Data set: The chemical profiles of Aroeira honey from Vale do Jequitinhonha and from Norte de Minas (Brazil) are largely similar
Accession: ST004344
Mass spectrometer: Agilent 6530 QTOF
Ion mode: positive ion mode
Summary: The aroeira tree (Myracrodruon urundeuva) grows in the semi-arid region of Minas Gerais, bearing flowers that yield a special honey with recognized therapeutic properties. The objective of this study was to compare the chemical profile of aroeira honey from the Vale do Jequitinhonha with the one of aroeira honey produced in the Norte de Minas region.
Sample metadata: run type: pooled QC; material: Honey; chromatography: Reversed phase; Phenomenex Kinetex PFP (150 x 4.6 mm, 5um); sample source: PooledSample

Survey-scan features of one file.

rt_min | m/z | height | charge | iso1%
6.98 | 231.083 | 1.4e3 | - | -
6.99 | 104.107 | 1.1e3 | - | -
6.99 | 441.296 | 1.1e3 | - | -
6.99 | 120.908 | 1.1e3 | - | -
6.99 | 114.064 | 1.0e3 | - | -
6.99 | 217.105 | 4.6e3 | - | -
6.99 | 109.101 | 1.3e3 | - | -
7.00 | 123.098 | 1.3e3 | - | -
7.01 | 122.969 | 1.6e3 | - | -
7.01 | 141.004 | 1.4e3 | - | -
7.01 | 162.131 | 1.3e3 | - | -
7.02 | 227.127 | 2.0e3 | - | -
7.02 | 113.058 | 1.1e3 | - | -
7.02 | 159.064 | 1.1e3 | - | -
7.03 | 326.160 | 1.7e3 | - | -
7.03 | 116.071 | 1.5e3 | - | -
7.03 | 204.102 | 1.2e3 | - | -
7.03 | 157.078 | 1.0e3 | - | -
7.05 | 206.119 | 1.6e3 | - | -
7.05 | 149.061 | 1.5e3 | - | -
7.05 | 127.073 | 1.4e3 | - | -
7.05 | 139.040 | 1.4e3 | - | -
7.05 | 111.045 | 1.2e3 | - | -
7.05 | 333.105 | 1.2e3 | - | -
7.05 | 196.096 | 1.1e3 | - | -
7.06 | 337.137 | 1.3e3 | - | -
7.06 | 351.078 | 1.1e3 | - | -
7.07 | 165.055 | 1.2e3 | - | -
7.07 | 317.114 | 1.1e3 | - | -
7.08 | 260.092 | 1.7e3 | - | -
7.08 | 136.074 | 1.6e3 | - | -
7.08 | 170.997 | 1.5e3 | - | -
7.09 | 297.238 | 1.6e3 | - | -
7.09 | 179.071 | 1.1e3 | - | -
7.10 | 289.155 | 3.4e3 | 1 | 29
7.10 | 140.956 | 1.5e3 | - | -
7.10 | 141.004 | 1.5e3 | - | -
7.10 | 193.927 | 1.2e3 | - | -
7.11 | 120.954 | 1.8e3 | - | -
7.11 | 151.086 | 1.4e3 | - | -
7.12 | 108.045 | 1.3e3 | - | -
7.12 | 398.180 | 1.2e3 | - | -
7.13 | 943.991 | 1.4e3 | - | -
7.13 | 311.074 | 1.0e3 | - | -
7.14 | 107.049 | 3.4e3 | - | -
7.14 | 512.372 | 2.8e3 | 1 | 39
7.14 | 309.095 | 2.0e3 | 1 | 22
7.14 | 243.121 | 1.8e3 | - | -
7.14 | 234.149 | 1.8e3 | - | -
7.14 | 501.158 | 1.4e3 | - | -
7.14 | 137.059 | 1.1e3 | - | -
7.15 | 145.077 | 1.4e3 | - | -
7.15 | 333.106 | 1.3e3 | - | -
7.16 | 349.140 | 4.8e3 | - | -
7.16 | 276.123 | 3.5e3 | 1 | 32
7.16 | 133.928 | 2.5e3 | - | -
7.16 | 329.170 | 1.9e3 | - | -
7.16 | 380.132 | 1.5e3 | - | -
7.16 | 306.132 | 1.2e3 | - | -
7.16 | 329.141 | 1.1e3 | - | -
7.17 | 339.105 | 1.9e3 | - | -
7.17 | 122.969 | 1.2e3 | - | -
7.17 | 360.105 | 1.0e3 | - | -
7.18 | 268.144 | 1.7e3 | - | -
7.18 | 248.128 | 1.7e3 | - | -
7.18 | 273.184 | 1.2e3 | - | -
7.18 | 484.254 | 1.2e3 | - | -
7.18 | 303.142 | 1.2e3 | - | -
7.19 | 243.942 | 1.2e3 | - | -
7.20 | 446.203 | 2.7e3 | - | -
7.20 | 345.109 | 1.1e3 | - | -
7.21 | 286.155 | 1.1e3 | - | -
7.21 | 131.069 | 1.1e3 | - | -
7.21 | 134.097 | 1.5e3 | - | -
7.22 | 398.144 | 1.3e3 | - | -
7.23 | 391.186 | 1.2e3 | - | -
7.23 | 292.118 | 1.1e3 | - | -
7.24 | 173.107 | 3.7e3 | - | -
7.24 | 169.123 | 1.3e3 | - | -
7.24 | 151.112 | 1.2e3 | - | -
7.25 | 100.933 | 1.8e3 | - | -
7.25 | 125.024 | 1.2e3 | - | -
7.26 | 309.059 | 3.6e3 | - | -
7.26 | 289.097 | 1.7e3 | - | -
7.26 | 166.088 | 1.5e3 | - | -
7.26 | 123.117 | 2.1e3 | - | -
7.26 | 116.929 | 1.2e3 | - | -
7.26 | 279.162 | 1.1e3 | - | -
7.27 | 149.060 | 3.1e3 | - | -
7.27 | 288.123 | 1.4e3 | - | -
7.28 | 194.118 | 2.6e3 | - | -
7.28 | 192.102 | 2.2e3 | - | -
7.28 | 133.053 | 2.0e3 | - | -
7.28 | 365.107 | 1.6e3 | - | -
7.28 | 193.930 | 1.5e3 | - | -
7.28 | 180.088 | 1.4e3 | - | -
7.29 | 200.092 | 1.9e3 | - | -
7.29 | 284.197 | 1.6e3 | - | -
7.29 | 176.071 | 1.5e3 | - | -
7.30 | 117.058 | 2.4e3 | - | -
7.30 | 245.078 | 1.1e3 | - | -
7.30 | 395.178 | 1.1e3 | - | -
7.30 | 160.115 | 1.0e3 | - | -
7.31 | 154.087 | 3.6e3 | - | -
7.31 | 414.269 | 2.0e3 | - | -
7.32 | 160.076 | 4.6e3 | - | -
7.32 | 156.139 | 1.6e3 | - | -
7.32 | 135.045 | 1.5e3 | - | -
7.32 | 174.148 | 1.3e3 | - | -
7.32 | 398.141 | 1.1e3 | - | -
7.32 | 132.046 | 1.0e3 | - | -
7.32 | 208.133 | 2.6e3 | - | -
7.32 | 191.119 | 2.6e3 | - | -
7.32 | 170.996 | 1.4e3 | - | -
7.33 | 124.076 | 4.6e3 | - | -
7.33 | 123.060 | 2.7e3 | - | -
7.33 | 142.087 | 1.5e3 | - | -
7.33 | 222.022 | 1.2e3 | - | -
7.33 | 231.083 | 1.1e3 | - | -
7.34 | 167.050 | 4.2e3 | - | -
7.34 | 111.060 | 3.0e3 | - | -
7.35 | 101.039 | 3.2e3 | - | -
7.35 | 109.044 | 2.8e3 | - | -
7.35 | 137.063 | 1.3e3 | - | -
7.35 | 222.025 | 1.1e3 | - | -
7.35 | 228.040 | 1.1e3 | - | -
7.35 | 136.059 | 1.1e3 | - | -
7.36 | 128.144 | 3.5e3 | - | -
7.36 | 223.133 | 2.5e3 | - | -
7.36 | 292.122 | 1.1e3 | - | -
7.36 | 135.082 | 1.0e3 | - | -
7.37 | 389.178 | 1.9e3 | - | -
7.37 | 135.080 | 1.4e3 | - | -
7.37 | 441.801 | 1.1e3 | - | -
7.38 | 126.967 | 1.2e3 | - | -
7.38 | 467.205 | 1.2e3 | - | -
7.38 | 144.079 | 1.1e3 | - | -
7.39 | 152.981 | 1.4e3 | - | -
7.39 | 130.088 | 1.3e3 | - | -
7.40 | 190.087 | 2.8e3 | - | -
7.40 | 145.077 | 2.3e3 | - | -
7.40 | 247.107 | 1.8e3 | - | -
7.40 | 166.961 | 1.7e3 | - | -
7.40 | 292.117 | 1.4e3 | - | -
7.40 | 142.948 | 1.0e3 | - | -
7.41 | 258.171 | 2.1e3 | - | -
7.41 | 351.080 | 1.3e3 | - | -
7.41 | 309.122 | 1.0e3 | - | -
7.42 | 334.140 | 1.7e3 | - | -
7.42 | 173.108 | 1.4e3 | - | -
7.42 | 141.002 | 1.2e3 | - | -
7.42 | 313.117 | 1.1e3 | - | -
7.42 | 166.958 | 1.3e3 | - | -
7.43 | 305.114 | 2.5e3 | - | -
7.43 | 333.107 | 1.7e3 | - | -
7.43 | 140.959 | 1.4e3 | - | -
7.43 | 207.032 | 1.1e3 | - | -
7.44 | 321.146 | 1.1e3 | - | -
7.44 | 167.032 | 1.1e3 | - | -
7.45 | 154.050 | 3.0e3 | - | -
7.45 | 130.085 | 1.5e3 | - | -
7.45 | 222.114 | 1.4e3 | - | -
7.46 | 227.124 | 2.0e3 | - | -
7.46 | 185.111 | 1.8e3 | - | -
7.46 | 130.087 | 1.1e3 | - | -
7.47 | 395.182 | 3.2e3 | - | -
7.47 | 159.067 | 2.9e3 | - | -
7.47 | 319.163 | 1.3e3 | - | -
7.47 | 216.979 | 1.2e3 | - | -
7.47 | 158.096 | 1.0e3 | - | -
7.48 | 149.060 | 3.0e3 | - | -
7.48 | 150.027 | 4.5e3 | - | -
7.48 | 129.102 | 1.5e3 | - | -
7.48 | 151.075 | 1.2e3 | - | -
7.48 | 273.185 | 1.1e3 | - | -
7.49 | 179.071 | 2.1e3 | - | -
7.49 | 315.160 | 1.6e3 | - | -
7.49 | 303.147 | 1.1e3 | - | -
7.50 | 311.077 | 2.2e3 | - | -
7.50 | 111.044 | 1.1e3 | - | -
7.50 | 264.126 | 1.1e3 | - | -
7.51 | 322.129 | 2.1e3 | - | -
7.51 | 341.141 | 1.9e3 | - | -
7.51 | 116.932 | 1.2e3 | - | -
7.52 | 152.903 | 2.5e3 | - | -
7.53 | 308.113 | 2.3e3 | - | -
7.53 | 300.180 | 1.9e3 | - | -
7.53 | 289.119 | 1.4e3 | - | -
7.53 | 148.113 | 1.2e3 | - | -
7.53 | 123.115 | 1.2e3 | - | -
7.53 | 120.907 | 1.1e3 | - | -
7.53 | 137.964 | 1.4e3 | - | -
7.53 | 359.151 | 1.1e3 | - | -
7.54 | 317.114 | 1.3e3 | - | -
7.54 | 135.041 | 1.1e3 | - | -
7.55 | 373.184 | 4.6e3 | 1 | 38
7.55 | 313.128 | 4.1e3 | 1 | 24
7.55 | 382.148 | 2.0e3 | - | -
7.55 | 265.024 | 1.5e3 | - | -
7.55 | 353.304 | 1.3e3 | - | -
7.56 | 128.070 | 2.5e3 | - | -
7.56 | 315.156 | 2.1e3 | - | -
7.56 | 393.297 | 2.0e3 | - | -
7.57 | 137.060 | 3.1e3 | - | -
7.57 | 121.029 | 2.5e3 | - | -
7.57 | 165.055 | 2.5e3 | - | -
7.57 | 297.241 | 2.3e3 | - | -
7.57 | 151.029 | 1.2e3 | - | -
7.58 | 279.159 | 1.6e3 | - | -
7.58 | 327.107 | 1.1e3 | - | -
7.58 | 122.066 | 1.1e3 | - | -
7.59 | 310.093 | 2.3e3 | - | -
7.59 | 545.127 | 1.6e3 | - | -
7.59 | 329.172 | 2.8e3 | - | -
7.59 | 351.078 | 1.9e3 | - | -
7.59 | 176.069 | 1.4e3 | - | -
7.59 | 362.124 | 1.1e3 | - | -
7.60 | 136.076 | 4.2e3 | 1 | 17
7.61 | 138.964 | 1.7e3 | - | -
7.62 | 502.192 | 1.9e3 | 1 | 27
7.63 | 127.039 | 2.0e3 | - | -
7.63 | 202.087 | 1.5e3 | - | -
7.64 | 298.097 | 1.6e3 | - | -
7.64 | 109.067 | 1.1e3 | - | -
7.64 | 124.963 | 1.0e3 | - | -
7.64 | 161.060 | 1.9e3 | - | -
7.64 | 135.080 | 1.0e3 | - | -
7.65 | 323.077 | 1.2e3 | - | -
7.66 | 238.147 | 1.1e3 | - | -
7.67 | 291.134 | 3.6e3 | - | -
7.67 | 398.180 | 2.0e3 | - | -
7.67 | 325.271 | 1.1e3 | - | -
7.67 | 243.115 | 1.1e3 | - | -
7.67 | 335.130 | 1.0e3 | - | -
7.68 | 233.135 | 1.2e3 | - | -
7.69 | 334.131 | 1.9e3 | - | -
7.69 | 286.106 | 1.2e3 | - | -
7.69 | 320.114 | 1.1e3 | - | -
7.69 | 334.127 | 2.8e3 | - | -
7.69 | 365.106 | 1.4e3 | - | -
7.69 | 281.135 | 1.3e3 | - | -
7.69 | 126.969 | 1.3e3 | - | -
7.70 | 165.102 | 4.5e3 | - | -
7.70 | 122.968 | 1.6e3 | - | -
7.70 | 150.091 | 1.4e3 | - | -
7.70 | 279.161 | 1.3e3 | - | -
7.70 | 337.139 | 1.1e3 | - | -
7.71 | 121.064 | 4.7e3 | - | -
7.71 | 312.144 | 2.8e3 | - | -
7.71 | 389.179 | 2.2e3 | - | -
7.71 | 343.148 | 1.0e3 | - | -
7.72 | 154.976 | 1.3e3 | - | -
7.72 | 402.114 | 1.3e3 | - | -
7.72 | 264.123 | 1.2e3 | - | -
7.73 | 221.136 | 3.2e3 | - | -
7.74 | 294.134 | 4.5e3 | 1 | 33
7.74 | 382.148 | 1.6e3 | 1 | 38
7.74 | 140.955 | 1.4e3 | - | -
7.74 | 427.156 | 1.3e3 | - | -
7.75 | 275.105 | 2.2e3 | - | -
7.75 | 266.139 | 2.0e3 | - | -
7.75 | 239.148 | 1.7e3 | - | -
7.75 | 193.930 | 1.2e3 | - | -
7.75 | 461.155 | 1.1e3 | - | -
7.76 | 116.931 | 1.2e3 | - | -
7.76 | 116.072 | 1.2e3 | - | -
7.76 | 138.966 | 1.0e3 | - | -
7.77 | 309.098 | 3.2e3 | - | -
7.77 | 149.059 | 2.0e3 | - | -
7.77 | 150.111 | 1.2e3 | - | -
7.78 | 153.139 | 3.6e3 | - | -
7.78 | 146.060 | 2.4e3 | - | -
7.78 | 234.149 | 1.6e3 | - | -
7.78 | 441.801 | 1.3e3 | - | -
7.78 | 320.187 | 1.3e3 | - | -
7.78 | 376.080 | 1.2e3 | - | -
7.79 | 308.170 | 1.8e3 | - | -
7.80 | 367.150 | 1.7e3 | - | -
7.80 | 152.982 | 1.4e3 | - | -
7.80 | 277.099 | 1.1e3 | - | -
7.80 | 247.108 | 3.6e3 | 1 | 19
7.80 | 290.160 | 3.4e3 | - | -
7.80 | 138.964 | 1.2e3 | - | -
7.80 | 111.046 | 1.2e3 | - | -
7.81 | 262.135 | 3.2e3 | - | -
7.81 | 201.104 | 1.1e3 | - | -
7.81 | 201.121 | 1.1e3 | - | -
7.81 | 234.115 | 1.0e3 | - | -
7.82 | 188.109 | 1.6e3 | - | -
7.83 | 441.299 | 1.2e3 | - | -
7.84 | 257.092 | 1.6e3 | - | -
7.85 | 265.024 | 1.3e3 | - | -
7.85 | 140.959 | 1.2e3 | - | -
7.85 | 311.109 | 1.1e3 | - | -
7.86 | 303.171 | 1.7e3 | - | -
7.86 | 109.102 | 1.2e3 | - | -
7.86 | 105.034 | 1.2e3 | - | -
7.86 | 162.091 | 1.1e3 | - | -
7.86 | 127.074 | 1.1e3 | - | -
7.87 | 121.028 | 2.9e3 | - | -
7.87 | 275.111 | 2.4e3 | - | -
7.87 | 137.964 | 1.3e3 | - | -
7.87 | 351.082 | 1.2e3 | - | -
7.88 | 175.086 | 1.7e3 | - | -
7.88 | 141.959 | 1.6e3 | - | -
7.89 | 363.118 | 1.3e3 | - | -
7.89 | 338.149 | 1.2e3 | - | -
7.89 | 116.068 | 1.1e3 | - | -
7.89 | 151.112 | 1.0e3 | - | -
7.89 | 126.967 | 1.0e3 | - | -
7.90 | 204.103 | 1.3e3 | - | -
7.90 | 135.045 | 1.1e3 | - | -
7.90 | 279.158 | 1.1e3 | - | -
7.91 | 146.059 | 2.0e3 | - | -
7.91 | 322.131 | 1.3e3 | - | -
7.92 | 319.130 | 3.8e3 | - | -
7.92 | 162.113 | 1.2e3 | - | -
7.92 | 234.151 | 1.0e3 | - | -
7.93 | 225.111 | 1.6e3 | - | -
7.93 | 132.102 | 1.2e3 | - | -
7.93 | 175.091 | 1.0e3 | - | -
7.94 | 479.168 | 1.8e3 | - | -
7.94 | 343.136 | 1.5e3 | - | -
7.94 | 243.115 | 1.0e3 | - | -
7.95 | 289.119 | 3.9e3 | 1 | 17
7.95 | 231.120 | 2.8e3 | - | -
7.95 | 391.207 | 1.8e3 | 1 | 35
7.96 | 289.089 | 1.4e3 | - | -
7.96 | 106.067 | 4.4e3 | - | -
7.96 | 371.168 | 3.7e3 | - | -
7.96 | 120.056 | 3.6e3 | - | -
7.96 | 387.162 | 2.6e3 | - | -
7.96 | 316.175 | 1.7e3 | - | -
7.96 | 117.058 | 1.7e3 | - | -
7.96 | 124.084 | 1.3e3 | - | -
7.96 | 332.022 | 1.2e3 | - | -
7.97 | 240.061 | 4.5e3 | - | -
7.97 | 107.050 | 3.9e3 | - | -
7.97 | 234.045 | 3.9e3 | - | -
7.97 | 367.150 | 3.8e3 | - | -
7.97 | 349.141 | 3.4e3 | - | -
7.97 | 107.073 | 2.8e3 | - | -
7.97 | 149.060 | 2.4e3 | - | -
7.97 | 119.048 | 2.4e3 | - | -
7.97 | 236.128 | 1.4e3 | - | -
7.98 | 360.107 | 4.0e3 | 1 | 28
7.98 | 501.159 | 3.5e3 | - | -
7.98 | 218.078 | 2.3e3 | - | -
7.98 | 365.107 | 2.2e3 | - | -
7.98 | 126.950 | 1.5e3 | - | -
7.98 | 185.110 | 1.4e3 | - | -
7.98 | 521.179 | 1.3e3 | - | -
7.99 | 323.161 | 3.3e3 | - | -
7.99 | 359.122 | 1.8e3 | - | -
7.99 | 279.159 | 1.5e3 | - | -
7.99 | 485.127 | 1.3e3 | - | -
7.99 | 389.135 | 1.1e3 | - | -
8.00 | 499.194 | 1.1e3 | - | -
8.01 | 305.151 | 2.0e3 | - | -
8.02 | 378.120 | 1.9e3 | 1 | 39
8.02 | 170.997 | 1.2e3 | - | -
8.02 | 347.080 | 1.0e3 | - | -
8.03 | 302.197 | 1.9e3 | - | -
8.03 | 296.150 | 1.8e3 | - | -
8.03 | 122.060 | 1.5e3 | - | -
8.03 | 351.079 | 1.5e3 | - | -
8.03 | 289.093 | 1.4e3 | - | -
8.04 | 309.099 | 3.8e3 | - | -
8.04 | 165.055 | 1.9e3 | - | -
8.04 | 228.103 | 1.5e3 | - | -
8.04 | 330.187 | 1.3e3 | - | -
8.04 | 123.047 | 1.0e3 | - | -
8.05 | 110.975 | 2.5e3 | - | -
8.05 | 530.207 | 1.5e3 | - | -
8.05 | 943.993 | 1.4e3 | - | -
8.06 | 306.096 | 1.3e3 | - | -
8.07 | 258.076 | 2.7e3 | - | -
8.07 | 314.160 | 1.8e3 | - | -
8.07 | 141.003 | 1.4e3 | - | -
8.07 | 207.033 | 1.1e3 | - | -
8.07 | 265.023 | 1.7e3 | - | -
8.07 | 469.133 | 1.3e3 | - | -
8.08 | 238.108 | 1.7e3 | - | -
8.08 | 127.073 | 1.1e3 | - | -
8.09 | 329.170 | 2.2e3 | - | -
8.09 | 445.796 | 2.1e3 | - | -
8.09 | 315.157 | 1.9e3 | - | -
8.09 | 122.968 | 1.6e3 | - | -
8.09 | 338.146 | 1.6e3 | - | -
8.10 | 132.081 | 3.9e3 | - | -
8.10 | 391.285 | 1.9e3 | - | -
8.10 | 289.089 | 1.2e3 | - | -
8.10 | 277.120 | 1.1e3 | - | -
8.11 | 121.029 | 2.6e3 | - | -
8.11 | 323.074 | 1.2e3 | - | -
8.12 | 132.045 | 4.7e3 | - | -
8.12 | 178.087 | 2.5e3 | - | -
8.12 | 227.125 | 2.2e3 | - | -
8.12 | 223.062 | 1.5e3 | - | -
8.12 | 104.051 | 1.1e3 | - | -
